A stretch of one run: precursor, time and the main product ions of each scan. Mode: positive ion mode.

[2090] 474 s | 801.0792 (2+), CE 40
strong (>30%): 184.0728 311.2935 368.3511 801.0781
medium (5-30%): 120.9660 123.1169 124.9996 128.1065 145.0495 164.0077 202.1070 284.1853 285.1812 312.2987 369.3568 660.5049 758.4865 1151.7296 1152.7267 1418.0087
weak (<5%): 185.0764 1419.0491

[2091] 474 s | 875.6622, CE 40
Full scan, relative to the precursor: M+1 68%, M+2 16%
strong (>30%): 102.1280
medium (5-30%): 385.2727 390.2727
weak (<5%): 67.0549 72.9372 79.0548 81.0704 86.0968 91.0546 93.0703 105.0703 107.9589 109.0325 184.0732 214.9477 456.1224 491.8237 535.5985 633.5241

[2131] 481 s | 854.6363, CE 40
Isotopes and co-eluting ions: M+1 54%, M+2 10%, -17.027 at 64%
strong (>30%): 86.0970 184.0730
medium (5-30%): 124.9998 796.5726
weak (<5%): 60.0814 71.0736 88.1123 231.0586 311.7022 325.1339 463.9812

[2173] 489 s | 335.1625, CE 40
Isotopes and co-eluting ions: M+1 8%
strong (>30%): 51.0465 72.0683 111.0566 120.0897 133.0860 304.1994

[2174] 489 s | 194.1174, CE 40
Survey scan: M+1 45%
strong (>30%): 135.0439 194.1173
medium (5-30%): 58.0660 107.0493 148.1117
weak (<5%): 83.9802 134.9265 136.1023 176.1072

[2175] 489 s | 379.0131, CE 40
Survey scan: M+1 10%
strong (>30%): 84.2163 96.5879 114.7236 139.8802 142.2175 143.7808 176.3109 182.2543 185.3015 196.3303 220.0850

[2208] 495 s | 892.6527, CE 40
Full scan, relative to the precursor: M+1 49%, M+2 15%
strong (>30%): 184.0730
medium (5-30%): 86.0969 124.9997 834.5942
weak (<5%): 71.0736 72.0872 74.0492 91.9551 98.9845 104.1076 152.1461 182.1561 253.1832 667.5632 824.8611

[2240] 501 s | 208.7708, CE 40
strong (>30%): 68.9534 91.0873 105.8819 185.1566

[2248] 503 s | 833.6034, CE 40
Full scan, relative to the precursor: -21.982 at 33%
strong (>30%): 86.0968 105.8591 128.0114 184.0736 403.8132 419.7560

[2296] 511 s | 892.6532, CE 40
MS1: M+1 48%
strong (>30%): 184.0730
medium (5-30%): 86.0969 124.9998 834.5966
weak (<5%): 71.0736 98.9846 104.1073

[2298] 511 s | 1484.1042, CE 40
strong (>30%): 184.0730
medium (5-30%): 124.9998 185.0765 734.5692 735.5721
weak (<5%): 104.1073

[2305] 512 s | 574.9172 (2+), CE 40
strong (>30%): 81.0704 84.0813 102.0916 123.1165 202.1067 216.1227 311.2924 368.3509 574.9169
medium (5-30%): 95.0860 97.4906 99.0445 115.0388 120.3828 145.0491 159.0647 467.8581 518.1082 531.8096 699.4050 730.0570 869.6351

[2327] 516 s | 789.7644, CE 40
strong (>30%): 184.0729
medium (5-30%): 86.0969 124.9998
weak (<5%): 56.0503 60.0815 67.0549 71.0736 81.0705 95.0856 98.9845 104.1072 135.0678 144.8455 185.0775 537.1375 604.5399 706.1978 789.7621

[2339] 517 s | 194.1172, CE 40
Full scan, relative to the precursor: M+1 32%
strong (>30%): 135.0440 194.1173
medium (5-30%): 58.0659 107.0497 148.1121 149.0595 152.0701 176.1070
weak (<5%): 55.0184 91.0548 105.0704 171.8947

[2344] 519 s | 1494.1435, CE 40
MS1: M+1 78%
strong (>30%): 184.0730
medium (5-30%): 124.9998 734.5685 760.5834 1494.1436
weak (<5%): 104.1073 198.0885

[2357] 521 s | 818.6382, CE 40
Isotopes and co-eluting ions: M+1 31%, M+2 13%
strong (>30%): 184.0730
medium (5-30%): 86.0969 124.9998
weak (<5%): 60.0815 71.0736 98.9845 104.1073 677.5482 760.5831

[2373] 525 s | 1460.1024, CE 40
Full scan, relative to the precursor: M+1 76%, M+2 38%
strong (>30%): 184.0730 760.5837
medium (5-30%): 124.9998
weak (<5%): 104.1073

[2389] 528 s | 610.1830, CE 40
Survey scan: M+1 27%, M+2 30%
strong (>30%): 73.0475 91.0578 285.0097 299.0604 355.0686
medium (5-30%): 149.0447 167.0552 207.0298 221.0847 239.0946 266.9993 268.9782 281.0507 283.0306 303.0181 344.9756 373.0787 402.9598 418.9944 452.7918
weak (<5%): 225.0441 342.2939

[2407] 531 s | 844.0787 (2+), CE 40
strong (>30%): 844.0756
medium (5-30%): 123.1169 145.0490 159.0641 184.0722 202.1069 216.1224 283.2617 340.3200
weak (<5%): 166.1578 173.2289 228.1218 284.1833 285.1810 298.2004 309.8109 324.2159 636.4714 737.0189 852.4501 1055.5591 1389.9559

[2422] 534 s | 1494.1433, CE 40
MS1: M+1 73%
strong (>30%): 184.0730
medium (5-30%): 124.9998 734.5687 760.5836 1494.1434
weak (<5%): 104.1072 198.0890

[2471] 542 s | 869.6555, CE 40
strong (>30%): 184.0730
medium (5-30%): 86.0969 124.9998 185.0764 811.5979
weak (<5%): 71.0735 87.1002 98.9845 184.9758 279.9268 304.2599 355.1417 476.0713 701.5943 858.0526

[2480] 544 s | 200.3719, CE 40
strong (>30%): 123.0798 127.1095 128.9472

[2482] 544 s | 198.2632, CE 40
strong (>30%): 99.9769 123.0803

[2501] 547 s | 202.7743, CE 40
strong (>30%): 52.9114 59.7987 66.0670 77.4091 112.1119 149.5213 167.6358

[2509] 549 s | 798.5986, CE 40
strong (>30%): 184.0730
medium (5-30%): 60.0815 86.0969 124.9999
weak (<5%): 64.0611 70.9992 71.0735 98.9846 104.1073 105.0699 186.0810 258.0612 273.2207 319.3906 347.0788 482.4237 725.0077 798.5948

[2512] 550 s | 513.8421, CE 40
strong (>30%): 136.1408 165.1584 193.0991 196.7984 333.3273

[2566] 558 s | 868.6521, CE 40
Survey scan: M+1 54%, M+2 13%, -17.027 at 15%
strong (>30%): 184.0730
medium (5-30%): 86.0969 124.9998 810.5986
weak (<5%): 71.0736 98.9845 104.1075 314.1346 434.4464

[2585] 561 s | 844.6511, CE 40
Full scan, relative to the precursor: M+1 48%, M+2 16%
strong (>30%): 184.0728
medium (5-30%): 86.0968 124.9996 786.5977
weak (<5%): 60.0815 71.0734 85.9452 98.9845 104.1073 183.2007 192.9644 353.7326 362.3775 516.6257

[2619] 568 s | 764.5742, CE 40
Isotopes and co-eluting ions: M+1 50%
strong (>30%): 102.1280
medium (5-30%): 60.0816
weak (<5%): 85.1017 184.0727

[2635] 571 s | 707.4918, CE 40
strong (>30%): 57.0706 184.0723 327.0774 439.1991 495.2671
medium (5-30%): 63.9451 76.0992 143.0707 421.9202

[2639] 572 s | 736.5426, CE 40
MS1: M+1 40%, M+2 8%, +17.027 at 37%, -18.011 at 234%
strong (>30%): 74.0971
medium (5-30%): 184.0730
weak (<5%): 57.0707 86.0969 124.9998 185.0767 186.0775 327.0776 383.1409 439.2017 495.2640 607.3929 663.4570

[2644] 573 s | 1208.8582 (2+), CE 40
strong (>30%): 184.0727 1208.8525
medium (5-30%): 502.3277 503.3319 506.3599 603.5342 786.5968 907.0829 1066.2133 1066.7162 1914.3666 1915.3723
weak (<5%): 198.0878 217.9378 323.9179 338.1634 447.2802 525.2639 604.5389 1026.5809 1068.2347 1127.7864

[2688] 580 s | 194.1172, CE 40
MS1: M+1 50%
strong (>30%): 135.0438 194.1172
medium (5-30%): 58.0659 107.0494 134.0965 148.1122 149.0594
weak (<5%): 152.0716 176.1068

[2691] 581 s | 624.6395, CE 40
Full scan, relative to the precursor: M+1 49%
strong (>30%): 88.1125
medium (5-30%): 280.9778 472.7469 549.1587 569.7332
weak (<5%): 85.0851 100.0024 101.9015 169.0816 289.3435 354.0623 440.4884 463.7170

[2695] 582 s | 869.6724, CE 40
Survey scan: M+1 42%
strong (>30%): 102.1280 627.5332
medium (5-30%): 184.0730 341.3046
weak (<5%): 67.0548 71.0863 79.0548 85.1014 86.0971 91.0546 93.0704 95.0862 105.0703 119.0857 124.9999 202.8604 450.2048 453.7408

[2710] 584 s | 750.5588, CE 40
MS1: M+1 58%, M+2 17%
strong (>30%): 88.1126
weak (<5%): 184.0733 387.2872

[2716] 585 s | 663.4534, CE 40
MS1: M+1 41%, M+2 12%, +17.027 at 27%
strong (>30%): 57.0707 327.0770 383.1398 439.2014 495.2641 551.3272 607.3903
medium (5-30%): 91.0546 147.1167 233.0353 251.0461 663.4540
weak (<5%): 105.0700 152.0613 153.0694 228.0919 307.1096 363.1714

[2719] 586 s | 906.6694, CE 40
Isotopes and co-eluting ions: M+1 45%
strong (>30%): 184.0731
medium (5-30%): 86.0969 125.0001 848.6093
weak (<5%): 71.0735 98.9846 104.1073 143.9460 201.9695 621.9332 733.6263 790.5349 870.0736

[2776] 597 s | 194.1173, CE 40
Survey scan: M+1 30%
strong (>30%): 135.0439 194.1171
medium (5-30%): 58.0660 107.0495 148.1121
weak (<5%): 53.9181 67.9020 133.0651 134.0959 149.0596 152.0701 152.9374 176.1061

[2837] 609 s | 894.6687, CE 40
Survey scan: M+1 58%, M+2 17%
strong (>30%): 184.0729
medium (5-30%): 86.0969 124.9997 836.6075
weak (<5%): 71.0736 90.9571 98.9845 104.1070 134.8373 373.4403 434.7719 627.2856

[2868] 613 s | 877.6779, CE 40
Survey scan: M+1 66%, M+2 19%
strong (>30%): 102.1280
medium (5-30%): 184.0734 385.2722 392.2930
weak (<5%): 67.0550 69.0705 71.8917 79.0548 81.0702 86.0967 91.0546 91.0680 93.0702 95.0858 117.0706 119.0851 143.0864 153.8159 294.3158 318.3027 635.5288 834.4285

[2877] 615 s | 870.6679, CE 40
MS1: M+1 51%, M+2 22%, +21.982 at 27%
strong (>30%): 184.0730
medium (5-30%): 86.0970 124.9998 812.6133
weak (<5%): 71.0735 98.9845 102.1288 104.1078 155.1174 368.9903 409.2251 487.5507 780.5519 791.6664

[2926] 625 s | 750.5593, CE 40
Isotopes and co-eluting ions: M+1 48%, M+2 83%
strong (>30%): 88.1126
medium (5-30%): 184.0732
weak (<5%): 86.0970 124.9999 186.0782

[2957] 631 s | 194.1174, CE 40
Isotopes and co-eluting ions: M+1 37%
strong (>30%): 135.0439 194.1172
medium (5-30%): 58.0659 107.0493 148.1116
weak (<5%): 91.0551 114.0309 149.0591 152.0708 176.1066

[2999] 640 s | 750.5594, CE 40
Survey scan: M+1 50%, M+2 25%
strong (>30%): 88.1126
weak (<5%): 86.0970 184.0735

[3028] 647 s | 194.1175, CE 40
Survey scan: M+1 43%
strong (>30%): 135.0439 194.1171
medium (5-30%): 58.0660 107.0492 148.1118 176.1060
weak (<5%): 105.0702 133.0648 149.0595 152.0707

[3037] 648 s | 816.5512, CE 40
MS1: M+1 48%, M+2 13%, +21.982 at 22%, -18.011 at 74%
strong (>30%): 91.0546 120.9661 164.0081 184.0731 675.5306 773.5065 816.5443
medium (5-30%): 57.0706 66.9742 67.0548 71.0863 79.0548 81.0702 85.1017 86.0969 93.0701 95.0860 105.0699 119.0858 124.9993 503.9435 653.5408

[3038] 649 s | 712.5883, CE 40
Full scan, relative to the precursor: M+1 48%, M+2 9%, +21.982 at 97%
strong (>30%): 88.1125 93.8618 133.1179 139.8833 229.9476 426.1072 488.8096 510.7518 559.3053 604.6128

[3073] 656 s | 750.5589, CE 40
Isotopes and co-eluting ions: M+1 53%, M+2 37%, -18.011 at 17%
strong (>30%): 88.1126
weak (<5%): 184.0733

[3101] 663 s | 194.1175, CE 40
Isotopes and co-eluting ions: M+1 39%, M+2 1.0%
strong (>30%): 135.0438 194.1171
medium (5-30%): 58.0660 107.0495 148.1118
weak (<5%): 63.9476 109.0303 134.0963 149.0591 176.1056

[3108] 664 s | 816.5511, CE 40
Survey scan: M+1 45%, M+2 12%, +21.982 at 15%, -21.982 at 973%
strong (>30%): 120.9661 164.0079 184.0730 675.5311 773.5022 816.5447
medium (5-30%): 57.0706 67.0550 69.0708 71.0862 79.0548 81.0705 85.1016 86.0969 89.0164 91.0546 93.0705 95.0860 105.0700 151.9954 206.2212 653.5497

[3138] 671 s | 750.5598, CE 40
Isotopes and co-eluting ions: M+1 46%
strong (>30%): 88.1125

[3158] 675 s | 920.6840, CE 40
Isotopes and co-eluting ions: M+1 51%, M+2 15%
strong (>30%): 86.0969 184.0730
medium (5-30%): 124.9997 862.6287
weak (<5%): 71.0735 72.9382 98.9846 113.8779 130.9812 148.9080 222.9557 326.1898

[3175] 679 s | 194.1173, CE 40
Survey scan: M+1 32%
strong (>30%): 135.0438 194.1171
medium (5-30%): 58.0660 107.0496 148.1113
weak (<5%): 124.0761 133.0651 134.0964 152.0698 176.1063

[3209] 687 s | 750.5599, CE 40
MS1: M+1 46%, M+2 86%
strong (>30%): 88.1126

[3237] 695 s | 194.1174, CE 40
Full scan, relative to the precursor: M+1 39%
strong (>30%): 135.0438 194.1172
medium (5-30%): 58.0659 107.0492 133.0645 134.0957 148.1121 149.0602 152.0701 176.1069
weak (<5%): 124.0765 152.1068

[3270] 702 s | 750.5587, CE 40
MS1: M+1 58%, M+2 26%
strong (>30%): 88.1125
medium (5-30%): 120.9661 164.0081 707.4963
weak (<5%): 55.0551 57.0707 67.0550 69.0342 69.0705 71.0861 79.0548 81.0705 83.0859 93.0704 95.0858 97.0653 97.1013 109.1014 307.2975 609.5180

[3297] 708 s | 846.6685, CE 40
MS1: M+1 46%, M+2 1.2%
strong (>30%): 184.0729
medium (5-30%): 86.0969 124.9997 788.6138
weak (<5%): 60.0816 71.0736 98.9845 104.1074

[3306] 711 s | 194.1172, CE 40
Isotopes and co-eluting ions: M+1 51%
strong (>30%): 135.0439 194.1170
medium (5-30%): 58.0659 107.0494 176.1069
weak (<5%): 86.0421 134.0963 148.1113 152.0709 162.0896

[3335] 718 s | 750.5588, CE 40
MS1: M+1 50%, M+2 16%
strong (>30%): 88.1126
weak (<5%): 120.9660 164.0083

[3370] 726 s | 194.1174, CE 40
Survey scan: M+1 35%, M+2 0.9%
strong (>30%): 135.0438 194.1171
medium (5-30%): 58.0659 107.0492 148.1113
weak (<5%): 69.9388 91.0545 120.8377 129.8816 133.0651 135.8668 152.0705 176.1074

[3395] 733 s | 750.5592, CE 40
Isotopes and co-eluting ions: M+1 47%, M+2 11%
strong (>30%): 88.1126

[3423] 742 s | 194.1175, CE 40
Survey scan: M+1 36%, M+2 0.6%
strong (>30%): 135.0439 194.1171
medium (5-30%): 58.0661 107.0495 148.1116
weak (<5%): 116.0890 126.0357 176.1055

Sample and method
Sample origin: Mus musculus
MS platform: Thermo Q Exactive Plus Orbitrap
Study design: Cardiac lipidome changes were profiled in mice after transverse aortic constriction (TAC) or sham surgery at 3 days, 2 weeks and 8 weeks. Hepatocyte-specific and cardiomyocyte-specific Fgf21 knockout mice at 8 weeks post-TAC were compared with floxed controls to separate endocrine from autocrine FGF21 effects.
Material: heart
Time: 3 days post-surgery
Treatment: transverse aortic constriction
Genotype: Fgf21 floxed control (wild type)
Method: positive ion mode, reversed phase C18
Dataset: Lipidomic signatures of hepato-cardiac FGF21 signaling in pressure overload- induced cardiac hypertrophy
